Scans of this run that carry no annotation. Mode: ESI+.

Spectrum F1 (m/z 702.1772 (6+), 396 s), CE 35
strong (>30%): 221.1284 232.1404 702.1765 792.7875 792.9868 793.1878 793.3886
medium (5-30%): 120.0806 129.1020 136.0755 222.1319 249.1231 347.1668 460.2511 793.5872 862.1852 908.4526 908.7036 908.9539 955.2211 955.4674 1077.5394

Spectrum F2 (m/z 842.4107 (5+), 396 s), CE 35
strong (>30%): 221.1280 842.4103 990.9819 991.2331
medium (5-30%): 120.0803 129.1016 178.2905 232.1400 249.1229 908.4522 912.4644 954.9702 955.2215 976.7293 976.9769 990.7331 991.4812 991.7358 1077.0376
weak (<5%): 184.0711 986.4792 1141.0852

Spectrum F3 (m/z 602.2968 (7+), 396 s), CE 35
strong (>30%): 136.0752 149.6119 221.1282 232.1400 347.1667 460.2512 602.2966 660.9910 661.1586
medium (5-30%): 120.0803 129.1018 149.6023 149.6223 249.1227 661.3250 718.1490 718.3501 718.5506 747.1606 747.3605 750.7625 751.1627

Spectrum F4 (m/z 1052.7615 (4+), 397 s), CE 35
strong (>30%): 221.1280 232.1400 1052.7606 1320.9763 1321.3102 1321.6395 1321.9771
medium (5-30%): 117.0282 120.0803 178.2881 854.9454 990.9805 991.2268 1077.5396 1080.1952 1149.2502 1211.2637 1272.9552 1273.2926 1273.6200 1315.3070 1320.6388

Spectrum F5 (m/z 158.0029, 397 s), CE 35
strong (>30%): 78.9967 97.0073 106.9916
medium (5-30%): 60.9862 75.9351 125.0021
weak (<5%): 43.0177 55.9342 56.9646 63.0020 70.0649 80.9447 93.9458 95.0853 102.0131 116.9662

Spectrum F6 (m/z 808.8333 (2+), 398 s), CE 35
strong (>30%): 808.8318
medium (5-30%): 256.0922 445.2511 574.2941 645.3303 758.4133 759.8436 905.4832 1077.5311
weak (<5%): 120.0803 175.1183 178.2870 238.0818 295.1032 313.1141 354.0699 388.2311 428.1402 442.1562 666.8142 760.3449 1078.5312

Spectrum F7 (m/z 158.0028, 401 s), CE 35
strong (>30%): 78.9967 97.0072 106.9915
medium (5-30%): 60.9862 75.9351 125.0021
weak (<5%): 41.0384 43.0177 56.9645 57.0697 58.0650 63.0018 70.0648 74.9374 80.9448 93.9457 95.0853 102.0129 120.0232

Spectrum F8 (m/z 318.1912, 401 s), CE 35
strong (>30%): 149.5918 149.6011 149.6109 149.6216 149.6310
medium (5-30%): 53.8154 71.5939 139.0750 149.5656 149.5831 149.6408 149.6491 149.6575 149.6755 149.6932 149.7199 178.2907 194.1261

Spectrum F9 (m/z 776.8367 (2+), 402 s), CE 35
strong (>30%): 120.0803 175.1185 246.1555 333.1875 480.2554 497.1981 684.3447 740.2841 768.3221 813.3872 942.4304
medium (5-30%): 240.1339 382.1716 611.2402 627.3239 643.2746 685.3480 767.8301 768.8230 924.4176 1056.4711 1073.4127

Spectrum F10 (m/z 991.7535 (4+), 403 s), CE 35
strong (>30%): 882.0764 882.4109 991.7520
medium (5-30%): 110.2213 110.2491 149.6117 149.6221 272.1709 541.3443 751.3799 751.8782 782.4868 843.7348 881.7414 882.7432 911.5302 919.4363 919.7694 920.1036 1208.6978 1209.7020 1210.7030

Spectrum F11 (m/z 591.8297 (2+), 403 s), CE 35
strong (>30%): 120.0805 434.2025 591.8280 749.4526 750.4554
medium (5-30%): 155.0812 166.0859 213.0865 263.1021 269.1239 270.1078 280.1286 307.2125 325.2228 326.1704 389.1811 417.1759 425.2387 435.2055 509.2889 583.3176 650.3853

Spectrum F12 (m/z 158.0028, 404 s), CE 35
strong (>30%): 78.9967 97.0073
medium (5-30%): 60.9862 75.9351 106.9916 120.0231 125.0021
weak (<5%): 43.0177 56.9646 70.0648 80.9447 93.9456 95.0852 116.9660 130.0075

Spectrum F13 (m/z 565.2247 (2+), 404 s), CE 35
strong (>30%): 120.0805 177.0869
medium (5-30%): 87.0551 88.0391 90.0547 121.0838 159.0762 207.1127 230.0773 235.1078 324.1558 473.1633 520.7025 806.2966
weak (<5%): 178.2880 202.0823 217.0970 477.1861 556.2208 789.2722 807.2999 953.3676

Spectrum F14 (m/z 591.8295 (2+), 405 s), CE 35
strong (>30%): 120.0803 213.0863 434.2025 435.2057 749.4534 750.4568 751.4601
medium (5-30%): 155.0811 166.0858 169.1330 178.2857 269.1235 270.1077 307.2126 308.2164 325.2226 326.1698 326.2267 417.1761 425.2395 436.2082 651.3911

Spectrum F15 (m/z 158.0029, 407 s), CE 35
strong (>30%): 78.9967 97.0073 106.9916
medium (5-30%): 60.9862 75.9351 125.0021
weak (<5%): 41.0385 43.0177 55.9342 56.9646 63.0019 67.0539 70.0649 74.9373 80.9447 93.9455 95.0852 116.9615 120.0236 130.0077

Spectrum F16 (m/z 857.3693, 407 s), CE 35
strong (>30%): 857.3737
medium (5-30%): 817.1967 817.3223 817.4476
weak (<5%): 260.1064 725.9306 789.9775 817.0715 817.5731 817.6979 851.6714 855.4742 855.5737 855.6742 855.7737

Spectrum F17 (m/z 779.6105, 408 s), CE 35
strong (>30%): 779.6093
medium (5-30%): 726.5065 726.6175 726.7294 726.8415 777.9737
weak (<5%): 260.1060 682.3824 682.6328 726.9498 777.8823 778.0638

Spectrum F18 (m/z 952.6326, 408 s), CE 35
strong (>30%): 952.6317
medium (5-30%): 950.7427 950.8546
weak (<5%): 178.2856 260.1058 913.4987 913.6976 913.8931 914.0975 933.7897 934.0784 944.4026 946.2917 947.4017 947.6284 947.7417 947.8548 947.9550 950.4063 950.5189 950.6301 951.0760

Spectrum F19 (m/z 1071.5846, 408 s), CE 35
strong (>30%): 1071.5845
weak (<5%): 119.0359 119.0498 119.0637 119.0915 178.2905 260.1057 909.5037 909.8373 1064.0820 1064.3314 1065.8230 1065.9569 1066.0813 1069.2087 1069.3348 1069.4581 1069.5862 1069.7072 1069.8337

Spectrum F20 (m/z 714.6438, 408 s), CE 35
strong (>30%): 714.6428
medium (5-30%): 260.1060 654.0556 654.1567 713.0563 713.1423
weak (<5%): 602.6797 653.9560 709.7243 709.8889 712.9773

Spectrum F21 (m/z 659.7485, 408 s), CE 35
strong (>30%): 653.9576 654.0581 654.1579 654.2595 659.7483
medium (5-30%): 260.1059 509.2896 602.3466 602.6813 603.0151 653.8572 654.3591 654.4595 657.0575 658.2103

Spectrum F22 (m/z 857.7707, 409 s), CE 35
strong (>30%): 857.7689
medium (5-30%): 260.1054 678.3820 726.4277 789.9732 790.4739 817.0667 817.1917 817.3175 817.4442 817.5681 851.8660 855.6691 855.9668
weak (<5%): 725.9277 855.8656

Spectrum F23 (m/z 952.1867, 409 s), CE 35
strong (>30%): 952.1850
medium (5-30%): 129.1017 149.6007 149.6107 149.6211 149.6306 260.1055 725.9266 913.4933 913.6980 933.7895 945.8477 946.0693 946.2903 947.5182 947.7301 947.8488 949.0721 949.2951 950.4047 950.5189 950.6269

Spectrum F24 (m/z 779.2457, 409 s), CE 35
strong (>30%): 726.6162 726.7277 779.2455
medium (5-30%): 260.1056 682.6311 682.8809 725.9291 726.3961 726.5065 726.8375 726.9487 775.3297 776.7002 776.8794

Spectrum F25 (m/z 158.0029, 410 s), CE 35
strong (>30%): 78.9967 97.0073
medium (5-30%): 60.9862 75.9351 106.9916 120.0231 125.0021
weak (<5%): 41.0385 43.0177 56.9646 70.0649 74.9373 80.9447 95.0852 102.0126 116.9617 116.9660 130.0076

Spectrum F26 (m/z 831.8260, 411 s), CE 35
strong (>30%): 831.8224
medium (5-30%): 185.1645 213.0865 230.1131 827.2206 829.9234 830.0203 830.2191
weak (<5%): 213.1592

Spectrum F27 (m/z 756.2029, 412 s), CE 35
strong (>30%): 756.2029
medium (5-30%): 185.1644 213.0862 230.1132 752.2913 754.5630 754.6558

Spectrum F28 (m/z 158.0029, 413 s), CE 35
strong (>30%): 78.9967 97.0072 106.9916
medium (5-30%): 60.9862 75.9351 125.0022
weak (<5%): 41.0384 43.0177 55.0540 55.9341 56.9646 63.0019 67.0540 70.0649 74.9373 80.9448 86.0961 93.9456 102.0128 116.9614

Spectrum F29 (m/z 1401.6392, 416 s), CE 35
strong (>30%): 574.2703 631.7834 632.2849 716.8362 802.8598 803.3614
medium (5-30%): 155.7486 189.0870 217.0818 232.1405 452.2357 509.7489 574.7717 632.7863 688.3256 717.3373 717.8385 774.3510 774.8505 803.8628 853.3835 853.8844

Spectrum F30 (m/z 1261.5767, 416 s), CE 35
strong (>30%): 631.7831 632.2845
medium (5-30%): 178.2863 189.0866 217.0814 421.5250 431.2005 452.2351 509.7484 510.2496 574.2695 574.7708 632.7858 661.2780 716.8354 717.3370 774.3527 774.8498 802.8597 803.3614 803.8618 1259.7737

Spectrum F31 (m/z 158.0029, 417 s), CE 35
strong (>30%): 78.9967 97.0072 106.9916
medium (5-30%): 60.9862 75.9351 125.0021
weak (<5%): 43.0177 46.0286 56.9646 63.0020 67.0539 70.0649 74.9374 81.0696 93.9457 95.0853 102.0126 116.9618 116.9661 120.0234

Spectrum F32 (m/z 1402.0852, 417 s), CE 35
strong (>30%): 574.2701 631.7831 632.2844 716.8361 717.3375 802.8598 803.3613
medium (5-30%): 189.0866 217.0816 232.1402 452.2352 509.7484 574.7712 632.7858 688.8271 717.8380 774.3508 774.8505 775.3538 803.8629 853.3830 853.8849

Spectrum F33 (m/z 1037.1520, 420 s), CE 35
strong (>30%): 1037.1493
weak (<5%): 110.0709 115.2377 115.2516 115.2655 129.1019 149.6093 149.6178 149.6257 212.1024 1031.5237 1031.7762 1032.0170 1032.1447 1034.6489 1034.7723 1034.8979 1035.0249 1035.1445 1035.2747 1035.3982 1035.5282

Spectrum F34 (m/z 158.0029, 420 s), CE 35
strong (>30%): 78.9967 97.0073
medium (5-30%): 60.9862 75.9350 106.9916 120.0231 125.0021
weak (<5%): 43.0178 56.9646 70.0649 93.9457 95.0854 102.0127

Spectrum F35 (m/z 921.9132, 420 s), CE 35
strong (>30%): 921.9109
medium (5-30%): 149.5978 149.6078 149.6182 149.6280 915.6824 920.0237 920.1287 920.2446 920.3560
weak (<5%): 129.1017 149.5891 149.6373 149.6550 178.2873 212.1027 911.1218 916.7961 917.0136 918.6911 919.4272 919.9217

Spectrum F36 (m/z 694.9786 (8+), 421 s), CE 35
strong (>30%): 694.9775
medium (5-30%): 110.0708 120.0803 129.1016 149.6021 149.6118 149.6222 185.1643 213.1588 692.9720 751.5190 763.6654 763.8108 763.9525 764.0944 764.2361
weak (<5%): 149.6321 583.2849 693.1005 751.3790 761.3793 779.9636

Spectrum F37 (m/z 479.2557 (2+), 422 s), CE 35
strong (>30%): 120.0804 166.0859 213.0865 326.1706 425.2390 434.2030 524.3071
medium (5-30%): 87.0550 121.0837 149.6039 149.6142 149.6241 155.0811 269.1240 270.1079 312.1551 371.1706 397.2441 417.1765 426.2425 496.3122 525.3101

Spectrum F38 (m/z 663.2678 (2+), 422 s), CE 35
strong (>30%): 120.0805
medium (5-30%): 106.0496 121.0838 253.1182 497.1999 740.2859 926.3508
weak (<5%): 103.0539 230.0768 235.1077 240.1342 268.1293 337.1509 382.1731 537.2130 611.2449 723.2609 741.2883 869.3297 909.3254 927.3532 1073.4193

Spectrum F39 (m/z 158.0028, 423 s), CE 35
strong (>30%): 78.9967 97.0073
medium (5-30%): 60.9862 75.9351 106.9916 120.0232 125.0021
weak (<5%): 41.0384 43.0177 56.9646 70.0649 74.9373 75.0258 95.0852 102.0126

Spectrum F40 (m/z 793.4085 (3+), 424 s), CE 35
strong (>30%): 213.0863 716.7227 717.0566 763.9233 764.4254 933.0201 933.5228
medium (5-30%): 178.2908 183.1492 284.1235 339.2025 514.1766 717.3909 755.4138 764.9259 787.7373 793.4075 827.9553 885.0024 934.0239 1075.0758 1178.0088

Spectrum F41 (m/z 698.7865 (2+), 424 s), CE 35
strong (>30%): 120.0806 177.0869
medium (5-30%): 121.0839 159.0762 207.1126 230.0771 235.1078 240.1342 324.1554 337.1505 382.1723 497.1986 610.7464 611.2441 654.2623 740.2838 741.2862 852.3002 869.3263 909.3221 926.3468 1073.4154

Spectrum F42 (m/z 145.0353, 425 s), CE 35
strong (>30%): 60.9862 62.9288 78.9967 97.0072 122.0188
medium (5-30%): 43.0177 75.0258 80.9924 81.0140 93.0363 99.0029 103.9552 104.0083 121.9658
weak (<5%): 53.0385 60.9575 62.9895 71.0489 75.0284 99.0436 145.0351

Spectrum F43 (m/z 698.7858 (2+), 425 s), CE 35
strong (>30%): 120.0806 177.0869
medium (5-30%): 121.0839 159.0762 178.0903 207.1126 230.0771 235.1077 240.1343 324.1553 337.1505 382.1721 497.1989 498.2017 611.2449 654.7635 740.2836 741.2863 927.3500 1074.4172
weak (<5%): 612.2452 926.3473

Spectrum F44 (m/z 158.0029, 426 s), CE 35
strong (>30%): 78.9967 97.0073 106.9916
medium (5-30%): 60.9862 75.9351 93.9456 125.0022
weak (<5%): 41.0385 46.0286 55.0541 55.9341 56.9645 58.0649 63.0020 67.0539 70.0651 74.9375 75.0259 80.9447 95.0853 116.9616 120.0234

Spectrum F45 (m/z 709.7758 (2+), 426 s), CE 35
strong (>30%): 120.0806 177.0870 709.7711
medium (5-30%): 235.1078 324.1554 346.1369 519.1807 550.2272 571.2115 665.2522 665.7537 700.7703 701.2680 734.2710 891.3073 948.3279 1067.4011 1068.4042 1095.3967 1096.3986 1242.4641 1243.4680

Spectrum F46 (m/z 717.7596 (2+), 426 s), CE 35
strong (>30%): 717.7592
medium (5-30%): 120.0803
weak (<5%): 177.0865 325.0975 375.6215 434.1447 437.1452 469.6631 470.1646 482.6511 542.1874 615.7214 616.2211 629.7194 649.1890 673.2355 673.7316 682.2406 682.7418 708.7548 709.2494 709.7478

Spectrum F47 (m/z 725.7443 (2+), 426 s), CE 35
strong (>30%): 120.0806 725.7449
medium (5-30%): 121.0840 177.0870 453.1173 550.1741 623.7076 624.2104 637.7045 646.2181 665.1599 681.2260 688.2408 703.2458 703.7466 716.7394 717.2384 980.2646 1126.3242 1127.3297
weak (<5%): 165.1021 240.1342

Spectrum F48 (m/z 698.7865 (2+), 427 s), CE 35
strong (>30%): 120.0805 177.0869
medium (5-30%): 121.0838 178.0903 178.2885 207.1126 235.1077 240.1339 324.1558 325.1599 382.1731 497.1989 498.2038 611.7492 646.2607 682.2690 740.2863 741.2903 742.2930 927.3564 928.3578 1075.4229

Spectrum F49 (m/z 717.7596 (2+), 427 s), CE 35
strong (>30%): 120.0803 719.2622
medium (5-30%): 121.0836 177.0866 178.2890 325.0982 375.6209 434.6458 470.1650 483.1528 542.6890 556.6871 616.2242 630.2186 665.2272 673.7366 674.2335 682.7416 683.2432 709.2556 709.7497 710.2501

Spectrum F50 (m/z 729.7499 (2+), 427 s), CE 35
strong (>30%): 120.0803 676.2187 702.7330 703.2327 729.7449
medium (5-30%): 177.0865 178.2892 217.0966 240.1339 337.1503 667.2148 667.7147 676.7198 684.7230 689.2358 693.7264 694.2259 702.2365 711.7375 712.2391 720.7411 721.2407

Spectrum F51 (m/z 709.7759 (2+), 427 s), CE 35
strong (>30%): 120.0802 177.0864
medium (5-30%): 121.0836 207.1122 235.1073 240.1337 324.1549 549.1945 635.2002 666.2531 701.7697 702.2580 702.7610 711.7707 764.2409 893.2913 949.3296 950.3129 951.3112 1096.3995 1097.3905 1244.4576

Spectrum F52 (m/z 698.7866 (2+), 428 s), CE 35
strong (>30%): 120.0803 121.0840 150.6687 177.0868 178.2854 178.2933 184.7601 193.8742 218.2859 234.5177 274.3547 344.5300 482.9229 630.5991 860.5199 866.6315 912.4014 1035.3711 1157.5115
medium (5-30%): 129.9322 131.1397 133.9482

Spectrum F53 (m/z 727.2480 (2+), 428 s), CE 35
strong (>30%): 120.0803 149.6129 149.6232 727.2441
medium (5-30%): 121.0836 149.5761 149.5846 149.5937 149.6029 149.6325 149.6409 177.0864 178.2864 667.1624 682.2230 682.7246 683.2167 717.7399 718.2342 718.3012 718.7344 829.1385

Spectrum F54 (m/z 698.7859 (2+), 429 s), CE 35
strong (>30%): 120.0805 177.0869
medium (5-30%): 121.0838 159.0761 178.2848 207.1127 235.1080 240.1345 324.1556 337.1513 382.1730 497.2003 611.2446 740.2873 741.2740 927.3409 1074.4139
weak (<5%): 178.0903 306.1453 723.2621 870.3163 926.3525

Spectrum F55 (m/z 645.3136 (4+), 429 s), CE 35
strong (>30%): 675.3488 739.8699 740.3711 805.3901 805.8911 806.3920 856.3777
medium (5-30%): 110.0709 427.1564 485.2347 485.7360 561.2726 618.8066 619.3080 641.2993 675.8499 676.3507 740.8722 838.3679 857.3795 969.4617 970.4645

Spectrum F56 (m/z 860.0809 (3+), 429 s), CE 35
strong (>30%): 860.0808
medium (5-30%): 110.0707 340.1242 854.4111 854.7441 969.4768 969.9777 1020.0018 1020.5024 1076.5447 1077.0438 1120.0593 1120.5602 1121.0620
weak (<5%): 225.0976 322.1137 409.1458 427.1563 793.0627 795.3730 1021.0040 1077.5464

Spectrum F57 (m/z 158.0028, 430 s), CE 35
strong (>30%): 78.9968 97.0073 106.9916
medium (5-30%): 60.9862 75.9351 125.0022
weak (<5%): 42.0337 43.0178 55.0540 55.9342 56.9646 57.0697 58.0650 63.0018 70.0649 74.9374 80.9448 93.0363 93.9456 95.0855 102.0127 116.9617

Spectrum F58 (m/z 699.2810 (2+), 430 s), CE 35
strong (>30%): 120.0803 177.0865
medium (5-30%): 121.0838 178.0903 178.2914 185.0552 207.1124 208.9193 235.0384 235.1068 240.1340 268.1288 306.1441 324.1550 325.1588 499.1823 611.7382 612.2209 741.2728 742.2700 928.3375 1075.4047

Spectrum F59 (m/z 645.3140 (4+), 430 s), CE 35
strong (>30%): 178.2854 739.8696 740.3705 805.3892 805.8901 806.3917 856.3771
medium (5-30%): 485.2345 561.2725 618.8058 675.3489 675.8498 740.8718 741.3773 795.3748 806.8927 838.3664 857.3751 862.4279 967.4219 969.4608 970.4591

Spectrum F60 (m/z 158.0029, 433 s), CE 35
strong (>30%): 78.9967 97.0072 106.9916
medium (5-30%): 60.9862 75.9351 116.9616 125.0021
weak (<5%): 43.0177 55.0541 56.9646 57.0697 58.0649 63.0018 67.0539 70.0649 74.9373 75.0260 80.9449 93.9457 95.0853 102.0130 130.0077

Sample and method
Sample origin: Homo sapiens
Instrument: Thermo Orbitrap Fusion Lumos Tribrid
Time: day 28 after CAR T infusion
Clinical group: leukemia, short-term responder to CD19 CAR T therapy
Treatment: CD19 CAR T cell therapy
Method: reversed-phase positive
Material: bone marrow serum
Sample: sample source: Bone marrow serum
Dataset: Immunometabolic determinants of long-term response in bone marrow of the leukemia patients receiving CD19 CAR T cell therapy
